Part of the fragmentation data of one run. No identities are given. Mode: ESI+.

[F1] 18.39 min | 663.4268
```text
286.9907 (264)
336.1111 (1565)
337.0876 (273)
449.2551 (283)
455.4906 (341)
489.2224 (359)
495.3379 (977)
496.1494 (423)
543.3333 (9999)
543.9916 (282)
544.3778 (3571)
545.2712 (421)
549.2499 (2025)
550.2343 (516)
551.2634 (3039)
552.3007 (1145)
575.2393 (302)
607.3090 (2910)
608.0303 (300)
608.3004 (756)
608.5559 (305)
647.3963 (549)
```

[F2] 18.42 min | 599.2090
```text
334.1556 (6670)
415.1682 (9999)
472.1472 (5261)
476.0249 (4190)
492.9000 (4299)
499.9912 (3903)
500.6847 (4912)
521.8621 (3918)
526.3175 (4593)
538.5321 (3892)
540.5295 (6379)
543.3455 (4059)
553.0845 (4124)
553.6002 (9810)
561.8464 (8017)
571.1796 (7073)
575.0273 (3997)
577.0086 (5148)
579.6639 (6296)
581.6201 (5613)
582.3036 (5275)
596.9297 (4284)
```

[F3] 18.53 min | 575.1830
```text
264.9865 (495)
432.9606 (497)
455.3199 (9999)
456.3386 (1972)
495.2376 (803)
495.4336 (502)
508.8702 (669)
513.7341 (2846)
514.6200 (930)
527.6713 (3713)
528.6558 (849)
529.4615 (493)
532.6214 (1004)
533.4034 (765)
534.1089 (483)
537.0428 (630)
538.2178 (647)
546.3734 (483)
552.6586 (945)
553.6058 (720)
559.0867 (536)
561.3049 (582)
```

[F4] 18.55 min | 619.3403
```text
330.6847 (444)
499.3008 (9999)
500.2748 (1637)
500.4665 (544)
502.7076 (558)
532.1385 (342)
539.3256 (1163)
540.8207 (746)
554.0553 (354)
558.9146 (349)
573.4951 (457)
574.0695 (411)
574.5478 (889)
577.9941 (436)
583.9604 (480)
586.2731 (390)
588.2574 (718)
592.5028 (366)
597.1927 (684)
598.3929 (547)
600.7896 (412)
612.3659 (379)
```

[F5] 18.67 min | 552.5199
```text
361.8792 (9999)
362.8567 (1551)
455.1929 (1645)
473.3877 (1489)
490.5558 (1078)
490.9432 (1565)
491.2865 (2900)
491.6006 (1526)
491.8681 (1996)
492.4740 (2134)
492.7749 (1252)
493.2600 (1564)
493.9359 (1210)
494.4392 (1518)
495.6001 (1739)
508.2231 (1007)
522.4347 (1032)
522.8826 (1832)
523.1005 (995)
523.5875 (1496)
527.6926 (1086)
534.1896 (3022)
```

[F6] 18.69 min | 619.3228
```text
334.0561 (544)
499.3021 (9999)
500.2806 (2453)
500.5027 (553)
501.2773 (867)
505.0587 (557)
521.6296 (1579)
539.2967 (725)
541.1013 (646)
559.3995 (614)
567.1155 (601)
571.6755 (1019)
572.6815 (671)
573.5222 (723)
574.5281 (939)
580.8503 (490)
584.8975 (684)
589.3357 (828)
594.1869 (678)
596.4928 (614)
600.6423 (833)
602.1447 (675)
```

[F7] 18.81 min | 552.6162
```text
359.9185 (1105)
361.8773 (9999)
455.1351 (2015)
490.1680 (950)
490.7327 (1366)
491.1097 (1622)
491.7768 (1605)
492.0269 (2080)
492.1950 (1378)
492.9758 (1660)
493.2168 (1157)
493.9659 (2920)
495.8008 (1323)
496.4026 (1398)
497.1107 (1186)
498.1167 (997)
498.7322 (986)
523.3859 (3152)
523.7027 (2021)
524.8120 (1030)
533.9418 (1119)
534.2261 (1730)
```

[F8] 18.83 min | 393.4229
```text
134.1174 (3706)
166.9722 (1578)
249.1006 (2551)
251.1567 (4089)
265.1801 (2968)
267.1739 (2286)
268.1127 (9999)
269.2277 (3161)
279.1314 (1882)
281.0017 (1438)
310.0634 (1448)
323.1342 (1780)
326.7579 (1598)
335.1083 (2241)
370.8338 (2317)
375.1173 (3540)
375.3959 (1543)
376.0283 (1495)
376.2250 (8373)
376.7831 (1610)
377.3439 (3252)
383.0276 (1990)
```

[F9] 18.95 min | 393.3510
```text
181.1433 (2988)
199.0665 (4004)
240.1167 (2439)
249.1480 (2929)
251.0956 (7006)
253.1813 (2164)
265.2436 (2558)
267.2213 (2871)
268.1262 (8529)
269.1394 (9999)
291.2843 (2597)
299.0618 (3130)
327.9286 (3327)
335.1310 (7553)
336.2094 (2588)
352.2110 (3435)
361.2910 (2844)
373.4612 (2727)
375.1397 (7192)
376.2911 (9799)
377.1046 (3562)
378.0059 (2274)
```

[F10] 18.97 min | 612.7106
```text
551.6724 (372)
552.7036 (9999)
553.7123 (1900)
565.0531 (358)
565.6589 (757)
566.7268 (2861)
567.1267 (371)
567.7704 (398)
571.2598 (334)
571.4779 (588)
571.9912 (511)
572.5361 (633)
572.9019 (337)
573.7550 (804)
574.0532 (313)
575.8004 (545)
576.1204 (478)
577.2778 (446)
577.6686 (364)
577.9927 (435)
579.6949 (322)
588.2052 (414)
```

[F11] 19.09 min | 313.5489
```text
109.0701 (6244)
117.1154 (1899)
137.1141 (2622)
156.9905 (1915)
163.0739 (4057)
173.0698 (5087)
183.9595 (3686)
184.9908 (2199)
215.1152 (1932)
219.1470 (1814)
227.1170 (8993)
228.2078 (2355)
230.9907 (3022)
231.1851 (2273)
236.9621 (3115)
239.1835 (2556)
242.0589 (3459)
257.1559 (9999)
267.1578 (5473)
289.7096 (2153)
295.1630 (3896)
296.2887 (5605)
```

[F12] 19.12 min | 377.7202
```text
142.0451 (3569)
157.0545 (7104)
171.0372 (9999)
185.0757 (4145)
194.9596 (2607)
197.0933 (3288)
239.0221 (2224)
245.1184 (3903)
250.1384 (2016)
251.0738 (3955)
252.2082 (3540)
253.0273 (7441)
253.2021 (5273)
264.9907 (2715)
293.2977 (3332)
295.1539 (7099)
299.1158 (2202)
309.2189 (5727)
333.1789 (3271)
347.9283 (1888)
355.1389 (2018)
359.1365 (4467)
```

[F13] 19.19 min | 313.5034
```text
151.1410 (5537)
152.8690 (4680)
159.0037 (4133)
173.0531 (4646)
187.1447 (1525)
189.1398 (4191)
197.2091 (2502)
217.0840 (1797)
227.1291 (3867)
228.7403 (1517)
231.0842 (4604)
239.2061 (3769)
244.1782 (2135)
257.1221 (1810)
257.2983 (5624)
277.1785 (3237)
284.1161 (2262)
294.0219 (4672)
295.1153 (3274)
295.3676 (3632)
296.3181 (9999)
308.8655 (5414)
```

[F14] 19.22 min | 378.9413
```text
117.1052 (2956)
132.9772 (2322)
141.0786 (3859)
157.1123 (1748)
159.1016 (4023)
170.0842 (2176)
172.0843 (1704)
185.0999 (2425)
187.0572 (3147)
197.1049 (4646)
213.0685 (4265)
239.0540 (1730)
251.1561 (2002)
253.1590 (9999)
254.1023 (1784)
267.1124 (3803)
283.2127 (2065)
295.1740 (4416)
309.1772 (5102)
331.1793 (1780)
334.1016 (5366)
359.2110 (1745)
```

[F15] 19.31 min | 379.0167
```text
142.0221 (2369)
157.0389 (4462)
171.1410 (5947)
176.9908 (2766)
199.1829 (2389)
211.0194 (3195)
213.1309 (2342)
215.1471 (3925)
221.2406 (3833)
237.1553 (2666)
253.1391 (9999)
254.1807 (2231)
255.0507 (3442)
281.1166 (2213)
283.2284 (2746)
292.9599 (4274)
295.2214 (3679)
296.2094 (2593)
309.1905 (9066)
310.2289 (2632)
334.2339 (2546)
337.2123 (3132)
```

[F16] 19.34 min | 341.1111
```text
123.0844 (3752)
125.1470 (3032)
137.0930 (1863)
155.0846 (2610)
176.9962 (6044)
189.1465 (1777)
215.0252 (2575)
220.1778 (3713)
237.0845 (2313)
243.2094 (1625)
247.2508 (1827)
254.2404 (1953)
264.9285 (1665)
265.2305 (9145)
269.2093 (5009)
277.1467 (2434)
277.9660 (2407)
279.0215 (2722)
281.0522 (1610)
285.2125 (3083)
321.2425 (2258)
330.8905 (9999)
```

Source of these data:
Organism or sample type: Fungi
Mass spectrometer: amaZon X
Preparation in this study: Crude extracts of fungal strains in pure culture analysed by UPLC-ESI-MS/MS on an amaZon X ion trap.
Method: UPLC-ESI-MS/MS, amaZon X
Setting: root endosphere isolate
Material: crude extract of pure fungal culture
Project: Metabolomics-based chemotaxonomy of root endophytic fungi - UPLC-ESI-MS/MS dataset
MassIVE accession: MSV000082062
